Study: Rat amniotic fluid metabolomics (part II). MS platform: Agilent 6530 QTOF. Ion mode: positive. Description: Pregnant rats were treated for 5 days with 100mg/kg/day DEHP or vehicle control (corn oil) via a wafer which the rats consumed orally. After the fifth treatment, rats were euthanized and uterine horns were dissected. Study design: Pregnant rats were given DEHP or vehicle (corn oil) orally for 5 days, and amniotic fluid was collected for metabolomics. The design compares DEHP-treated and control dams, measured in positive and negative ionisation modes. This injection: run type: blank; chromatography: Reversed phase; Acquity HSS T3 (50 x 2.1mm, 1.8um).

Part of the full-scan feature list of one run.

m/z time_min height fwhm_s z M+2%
813.984 22.08 5.3e3 2 - -
560.299 22.08 1.3e4 5 2 -
831.962 22.08 3.8e3 4 2 -
822.977 22.09 2.2e4 4 2 -
834.977 22.09 6.4e3 3 2 -
561.795 22.09 4.7e3 5 1 -
572.299 22.09 4.2e3 4 2 -
590.322 22.10 2.3e4 4 1 -
801.965 22.10 1.4e4 3 - -
303.647 22.10 1.2e4 5 2 -
575.313 22.10 4.9e3 3 2 -
556.441 22.10 4.8e3 6 1 -
530.289 22.11 2.7e4 2 2 -
500.276 22.11 2.6e4 3 1 -
605.422 22.11 2.3e4 4 1 9
518.791 22.11 1.7e4 2 - -
789.957 22.11 1.6e4 2 2 -
258.624 22.11 1.3e4 6 2 -
554.292 22.11 5.0e3 2 - -
979.579 22.11 3.7e3 3 - -
973.623 22.12 1.7e4 2 1 -
778.462 22.12 1.6e4 3 1 11
270.625 22.12 1.0e4 5 2 -
995.616 22.12 7.5e3 3 1 -
282.625 22.12 5.5e3 3 - -
795.962 22.12 5.1e3 4 2 -
269.246 22.12 4.7e3 4 - -
788.966 22.12 4.5e3 4 2 -
506.290 22.13 1.6e4 4 2 -
536.298 22.13 1.4e4 4 2 -
184.073 22.13 1.0e4 4 - -
753.953 22.13 8.9e3 3 2 -
649.448 22.13 7.5e3 5 1 -
783.964 22.13 5.9e3 3 2 -
776.965 22.13 4.8e3 4 2 -
767.472 22.13 3.9e3 4 - -
524.800 22.13 1.2e4 2 1 -
796.967 22.13 7.1e3 3 2 -
535.299 22.13 6.9e3 3 2 -
771.965 22.13 6.7e3 3 2 -
